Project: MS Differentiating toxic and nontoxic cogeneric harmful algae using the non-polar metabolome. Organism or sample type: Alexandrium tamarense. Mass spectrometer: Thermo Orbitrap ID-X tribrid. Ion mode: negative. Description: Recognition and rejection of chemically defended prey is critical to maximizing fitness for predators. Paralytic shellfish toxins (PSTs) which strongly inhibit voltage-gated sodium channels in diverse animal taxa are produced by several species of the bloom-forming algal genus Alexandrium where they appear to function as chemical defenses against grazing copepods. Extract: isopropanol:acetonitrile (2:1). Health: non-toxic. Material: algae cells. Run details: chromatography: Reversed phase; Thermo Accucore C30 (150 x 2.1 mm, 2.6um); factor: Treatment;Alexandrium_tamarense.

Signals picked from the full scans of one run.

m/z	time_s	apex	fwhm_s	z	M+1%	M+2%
801.662	406	1.2e5	4	1	73	-
1409.894	406	4.7e5	4	1	77	45
720.372	406	3.3e5	3	1	31	-
1988.473	406	1.3e5	2	-	-	-
351.008	406	1.0e5	4	-	-	-
1143.734	407	2.7e5	3	1	58	-
1101.762	407	3.5e5	3	1	74	31
1359.878	407	2.2e5	3	1	65	31
1227.809	407	2.0e5	3	1	87	45
1145.794	407	1.2e5	3	1	78	-
1543.387	408	6.1e5	3	1	126	-
1059.820	408	4.8e5	4	1	62	29
959.740	408	2.5e5	2	-	-	-
803.606	408	1.0e5	7	-	-	-
563.015	409	1.2e5	4	-	-	-
955.740	409	2.3e5	3	1	74	-
1161.739	409	1.7e5	4	1	102	-
958.738	409	1.4e5	3	-	-	-
803.678	410	3.7e5	3	1	30	-
1005.756	410	2.7e5	3	1	89	-
1722.303	410	1.6e5	2	1	100	-
1056.773	410	1.4e5	2	-	-	-
1157.752	410	1.3e5	3	1	65	-
717.713	410	1.2e5	3	-	-	-
925.570	410	1.0e5	3	1	89	-
684.547	411	4.9e5	3	-	-	-
1011.571	411	3.3e5	4	1	73	39
1093.719	411	3.0e5	3	1	85	26
1020.608	411	2.5e5	2	1	54	-
173.435	411	1.4e5	22	-	-	-
467.448	411	1.2e5	4	-	-	-
509.495	411	1.2e5	10	-	-	-
1261.738	411	1.1e5	4	1	84	-
1349.826	411	3.9e5	3	1	74	39
1045.532	411	3.7e5	3	1	91	46
231.932	411	3.0e5	4	-	-	-
495.479	411	1.2e5	13	-	-	-
1095.666	411	1.1e5	3	1	76	-
1617.405	412	5.2e5	3	1	156	-
607.578	412	3.8e5	4	1	41	-
1183.768	412	1.5e5	3	1	67	-
917.652	412	2.0e5	3	1	60	-
1130.782	413	1.3e5	7	-	-	-
1171.732	413	1.1e5	4	1	77	-
1028.728	413	9.9e4	6	1	80	-
1129.761	413	2.6e5	3	1	79	32
1222.858	413	2.0e5	4	1	66	26
1003.713	414	6.6e5	4	1	59	22
1106.789	414	1.9e5	4	1	83	-
1203.810	414	1.3e5	4	1	69	-
952.738	414	1.2e5	3	1	54	-
978.754	414	1.1e5	4	1	60	-
1145.750	414	1.1e5	4	1	58	-
1210.858	415	4.5e5	4	1	76	32
1313.849	416	1.6e5	4	1	116	-
754.657	416	1.1e5	4	-	-	-
293.176	416	3.8e5	29	1	23	-
1691.424	416	2.5e5	3	1	162	-
728.641	416	1.8e5	4	1	60	-
1205.825	416	1.8e5	4	1	92	50
905.724	416	1.3e5	4	1	64	-
879.709	416	1.3e5	4	-	-	-
1103.778	416	1.1e5	4	1	81	-
1417.933	416	1.1e5	4	1	59	-
1073.836	417	5.1e5	4	1	76	31
1075.815	417	2.5e5	4	1	71	-
1222.909	417	2.5e5	4	1	87	49
593.082	417	1.4e5	6	-	-	-
1305.864	417	1.3e5	3	-	-	-
159.975	417	1.3e5	3	-	-	-
869.559	417	1.3e5	3	-	-	-
1401.937	418	1.0e5	5	1	61	-
248.961	418	2.5e5	5	-	-	-
241.011	418	1.0e5	3	-	-	-
341.145	419	1.7e5	37	-	-	-
952.708	419	1.0e5	3	1	67	-
415.021	419	1.0e5	16	-	-	-
1089.831	419	1.9e5	3	1	62	-
1262.940	419	1.3e5	3	1	84	-
767.599	420	2.1e5	3	1	49	-
1087.852	421	4.2e5	3	1	67	27
1134.795	421	2.6e5	3	1	66	26
1040.791	421	2.3e5	3	1	63	-
1765.443	421	2.0e5	3	1	168	-
1036.783	421	1.0e5	3	1	70	-
1315.866	421	3.1e5	3	1	86	35
768.446	421	2.3e5	3	2	125	-
944.735	421	1.4e5	4	1	79	-
1121.750	422	5.1e5	4	1	71	27
748.403	422	2.8e5	3	1	38	-
665.620	422	1.7e5	3	1	53	-
1185.784	423	4.0e5	4	1	89	38
945.683	423	2.6e5	3	1	56	24
712.646	423	1.2e5	4	1	60	-
1696.151	423	1.1e5	3	1	130	92
1189.738	423	9.8e4	3	-	-	-
1147.766	423	3.6e5	4	1	84	36
1379.897	423	1.5e5	3	1	70	35
1105.793	424	1.9e5	4	1	83	39
1273.813	424	3.8e5	4	1	89	36
